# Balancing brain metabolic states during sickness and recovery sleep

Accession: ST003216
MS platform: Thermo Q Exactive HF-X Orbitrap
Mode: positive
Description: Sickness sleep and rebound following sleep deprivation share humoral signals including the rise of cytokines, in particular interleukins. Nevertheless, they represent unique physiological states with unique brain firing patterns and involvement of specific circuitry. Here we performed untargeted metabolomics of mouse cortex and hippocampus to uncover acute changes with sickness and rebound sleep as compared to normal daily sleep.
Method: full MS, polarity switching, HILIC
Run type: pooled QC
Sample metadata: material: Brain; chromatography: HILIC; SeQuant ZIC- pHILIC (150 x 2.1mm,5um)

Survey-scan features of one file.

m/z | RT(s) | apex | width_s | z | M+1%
166.097 | 171 | 2.9e6 | 24 | - | -
178.109 | 171 | 2.8e6 | 4 | - | -
190.109 | 171 | 2.6e6 | 3 | - | -
125.082 | 171 | 2.2e6 | 9 | - | -
176.093 | 171 | 2.1e6 | 8 | - | -
109.076 | 171 | 2.1e6 | 4 | - | -
95.060 | 171 | 1.8e6 | 10 | - | -
192.124 | 171 | 1.8e6 | 6 | - | -
115.050 | 171 | 1.7e6 | 9 | - | -
76.039 | 171 | 1.7e6 | 9 | - | -
139.098 | 171 | 1.7e6 | 9 | - | -
99.092 | 171 | 1.6e6 | 9 | - | -
161.082 | 171 | 1.6e6 | 3 | - | -
115.087 | 171 | 1.6e6 | 7 | - | -
127.087 | 171 | 1.5e6 | 7 | - | -
177.113 | 171 | 1.4e6 | 9 | - | -
150.103 | 171 | 1.4e6 | 9 | - | -
167.129 | 171 | 1.4e6 | 7 | - | -
164.093 | 171 | 1.3e6 | 9 | - | -
207.124 | 171 | 1.3e6 | 40 | - | -
142.097 | 171 | 1.3e6 | 7 | - | -
148.087 | 171 | 1.3e6 | 9 | - | -
140.118 | 171 | 1.3e6 | 6 | - | -
175.098 | 171 | 1.3e6 | 4 | - | -
103.087 | 171 | 1.3e6 | 10 | - | -
180.124 | 171 | 1.2e6 | 4 | - | -
100.063 | 171 | 1.2e6 | 7 | - | -
217.119 | 171 | 1.2e6 | 3 | - | -
181.108 | 171 | 1.2e6 | 7 | - | -
179.093 | 171 | 1.1e6 | 9 | - | -
204.124 | 171 | 1.1e6 | 15 | - | -
152.082 | 171 | 1.1e6 | 9 | - | -
87.055 | 171 | 1.1e6 | 10 | - | -
126.066 | 171 | 1.1e6 | 4 | - | -
138.066 | 171 | 1.1e6 | 7 | - | -
188.093 | 171 | 1.0e6 | 7 | - | -
114.102 | 171 | 1.0e6 | 9 | - | -
108.056 | 171 | 9.4e5 | 9 | - | -
119.081 | 171 | 9.4e5 | 4 | - | -
107.060 | 171 | 9.2e5 | 7 | - | -
154.097 | 171 | 9.0e5 | 10 | - | -
194.140 | 171 | 9.0e5 | 6 | - | -
117.066 | 171 | 8.7e5 | 10 | - | -
134.071 | 171 | 8.1e5 | 10 | - | -
111.055 | 171 | 8.1e5 | 11 | - | -
206.140 | 171 | 7.7e5 | 6 | - | -
231.135 | 171 | 7.6e5 | 8 | - | -
135.066 | 171 | 7.6e5 | 6 | - | -
165.077 | 171 | 7.5e5 | 11 | - | -
169.108 | 171 | 7.4e5 | 7 | - | -
215.104 | 171 | 7.2e5 | 7 | - | -
152.118 | 171 | 6.7e5 | 7 | - | -
179.129 | 171 | 6.7e5 | 6 | - | -
155.129 | 171 | 6.3e5 | 7 | - | -
89.071 | 171 | 6.3e5 | 22 | - | -
82.065 | 171 | 6.3e5 | 10 | - | -
86.084 | 171 | 6.2e5 | 6 | - | -
144.077 | 171 | 6.2e5 | 8 | - | -
130.097 | 171 | 6.2e5 | 13 | - | -
96.056 | 171 | 6.1e5 | 9 | - | -
208.119 | 171 | 6.1e5 | 7 | - | -
206.104 | 171 | 6.1e5 | 9 | - | -
123.092 | 171 | 5.7e5 | 9 | - | -
162.102 | 171 | 5.6e5 | 8 | - | -
216.124 | 171 | 5.3e5 | 20 | - | -
100.050 | 171 | 5.2e5 | 11 | - | -
233.150 | 171 | 5.0e5 | 7 | - | -
120.056 | 171 | 4.7e5 | 9 | - | -
169.145 | 171 | 4.5e5 | 9 | - | -
183.124 | 171 | 4.5e5 | 7 | - | -
141.113 | 171 | 4.5e5 | 7 | - | -
139.087 | 171 | 4.4e5 | 7 | - | -
156.113 | 171 | 4.3e5 | 7 | - | -
72.044 | 171 | 3.9e5 | 12 | - | -
131.082 | 171 | 3.9e5 | 6 | - | -
194.104 | 171 | 3.7e5 | 10 | - | -
144.113 | 171 | 3.5e5 | 17 | - | -
172.072 | 171 | 3.4e5 | 13 | - | -
102.066 | 171 | 3.2e5 | 20 | - | -
125.107 | 171 | 3.2e5 | 7 | - | -
72.068 | 171 | 3.2e5 | 7 | - | -
142.061 | 171 | 3.2e5 | 11 | - | -
121.064 | 171 | 2.6e5 | 6 | - | -
70.065 | 172 | 7.3e5 | 7 | - | -
189.113 | 172 | 5.9e5 | 9 | - | -
208.108 | 172 | 4.8e5 | 30 | - | -
99.079 | 172 | 4.8e5 | 4 | - | -
192.069 | 172 | 4.7e5 | 9 | - | -
150.066 | 172 | 4.0e5 | 15 | - | -
124.089 | 172 | 3.8e5 | 12 | - | -
129.066 | 172 | 3.4e5 | 30 | - | -
230.248 | 172 | 3.2e5 | 15 | - | -
193.133 | 173 | 7.2e5 | 30 | - | -
647.458 | 173 | 4.4e5 | 34 | - | -
210.079 | 174 | 3.3e6 | 8 | - | -
73.076 | 174 | 2.5e6 | 9 | - | -
136.022 | 174 | 1.6e6 | 410 | - | -
129.110 | 174 | 1.3e6 | 30 | - | -
400.342 | 174 | 1.3e6 | 15 | - | -
125.084 | 174 | 7.3e5 | 11 | - | -
663.453 | 174 | 5.0e5 | 134 | - | -
231.124 | 174 | 4.7e5 | 11 | - | -
122.096 | 174 | 4.3e5 | 26 | - | -
168.113 | 174 | 4.1e5 | 9 | - | -
156.077 | 174 | 4.0e5 | 10 | - | -
102.055 | 174 | 3.6e5 | 22 | - | -
524.371 | 175 | 5.2e6 | 13 | 1 | 28
130.086 | 175 | 4.1e6 | 9 | - | -
196.064 | 175 | 2.4e6 | 3 | - | -
361.044 | 175 | 2.3e6 | 6 | - | -
106.086 | 175 | 2.1e6 | 8 | - | -
378.071 | 175 | 2.0e6 | 6 | - | -
454.292 | 175 | 1.5e6 | 7 | - | -
544.339 | 175 | 1.2e6 | 13 | - | -
520.339 | 175 | 1.0e6 | 6 | - | -
107.070 | 175 | 9.4e5 | 126 | - | -
230.140 | 175 | 8.6e5 | 31 | - | -
94.065 | 175 | 7.2e5 | 26 | - | -
246.187 | 175 | 6.0e5 | 8 | - | -
310.222 | 175 | 5.3e5 | 8 | - | -
191.085 | 175 | 5.0e5 | 151 | - | -
218.139 | 175 | 4.0e5 | 16 | - | -
98.060 | 175 | 3.8e5 | 12 | - | -
155.093 | 175 | 3.7e5 | 20 | - | -
226.107 | 175 | 3.0e5 | 22 | - | -
80.049 | 176 | 4.2e6 | 4 | - | -
372.310 | 176 | 3.0e6 | 6 | 1 | 22
310.177 | 176 | 3.0e6 | 6 | - | -
219.134 | 176 | 2.1e6 | 6 | - | -
146.117 | 176 | 2.1e6 | 4 | - | -
148.043 | 176 | 1.9e6 | 3 | - | -
96.044 | 176 | 1.8e6 | 6 | - | -
343.295 | 176 | 1.8e6 | 7 | - | -
176.038 | 176 | 1.7e6 | 4 | - | -
184.170 | 176 | 1.7e6 | 4 | - | -
97.040 | 176 | 1.4e6 | 6 | - | -
494.324 | 176 | 1.3e6 | 4 | - | -
229.155 | 176 | 1.3e6 | 4 | - | -
119.060 | 176 | 1.0e6 | 6 | - | -
110.060 | 176 | 9.6e5 | 8 | - | -
160.097 | 176 | 8.5e5 | 8 | - | -
164.082 | 176 | 8.4e5 | 4 | - | -
142.122 | 176 | 8.1e5 | 6 | - | -
219.174 | 176 | 7.3e5 | 13 | - | -
81.070 | 176 | 7.0e5 | 4 | - | -
272.185 | 176 | 6.8e5 | 18 | - | -
244.227 | 176 | 6.6e5 | 10 | - | -
85.064 | 176 | 6.3e5 | 6 | - | -
298.096 | 177 | 4.4e6 | 3 | - | -
323.169 | 177 | 3.8e6 | 4 | - | -
194.085 | 177 | 3.3e6 | 6 | - | -
209.102 | 177 | 2.6e6 | 6 | - | -
189.123 | 177 | 2.5e6 | 4 | - | -
167.093 | 177 | 1.3e6 | 11 | - | -
182.048 | 177 | 1.3e6 | 3 | - | -
271.074 | 177 | 1.2e6 | 3 | - | -
154.050 | 177 | 1.2e6 | 6 | - | -
147.076 | 177 | 1.1e6 | 6 | - | -
402.212 | 177 | 9.9e5 | 4 | - | -
147.065 | 177 | 8.1e5 | 8 | - | -
169.061 | 177 | 7.6e5 | 3 | - | -
128.071 | 177 | 6.4e5 | 10 | - | -
193.108 | 177 | 5.4e5 | 9 | - | -
198.112 | 177 | 4.0e5 | 6 | - | -
200.165 | 177 | 3.4e5 | 9 | - | -
239.001 | 177 | 3.1e5 | 10 | - | -
127.050 | 179 | 4.8e6 | 4 | - | -
202.205 | 179 | 4.2e6 | 6 | - | -
159.076 | 179 | 4.2e6 | 4 | - | -
296.099 | 179 | 2.4e6 | 4 | - | -
116.071 | 179 | 1.4e6 | 8 | - | -
472.211 | 179 | 9.6e5 | 3 | - | -
245.149 | 179 | 9.6e5 | 9 | - | -
136.062 | 179 | 7.5e5 | 6 | - | -
172.097 | 179 | 5.8e5 | 9 | - | -
134.027 | 180 | 3.0e6 | 8 | - | -
171.113 | 180 | 2.9e6 | 7 | - | -
434.195 | 180 | 1.4e6 | 11 | - | -
88.022 | 180 | 4.8e5 | 6 | - | -
264.268 | 180 | 4.2e5 | 7 | - | -
163.075 | 180 | 3.6e5 | 67 | - | -
206.175 | 180 | 2.8e5 | 10 | - | -
194.085 | 181 | 4.9e6 | 7 | - | -
380.256 | 181 | 1.4e6 | 8 | 1 | 16
132.065 | 181 | 1.3e6 | 13 | - | -
260.185 | 181 | 6.5e5 | 7 | - | -
250.093 | 182 | 1.4e6 | 7 | - | -
191.048 | 182 | 7.8e5 | 12 | - | -
715.471 | 182 | 4.2e5 | 12 | - | -
212.069 | 182 | 3.2e5 | 12 | - | -
113.060 | 182 | 3.2e5 | 43 | - | -
378.240 | 182 | 2.9e5 | 6 | - | -
256.263 | 182 | 2.7e5 | 15 | - | -
359.315 | 182 | 2.6e5 | 15 | - | -
196.118 | 183 | 1.4e6 | 7 | - | -
135.101 | 184 | 2.9e6 | 10 | - | -
85.076 | 184 | 2.6e6 | 4 | - | -
122.081 | 184 | 1.5e6 | 60 | - | -
90.055 | 184 | 3.9e5 | 25 | - | -
220.111 | 185 | 3.7e5 | 8 | - | -
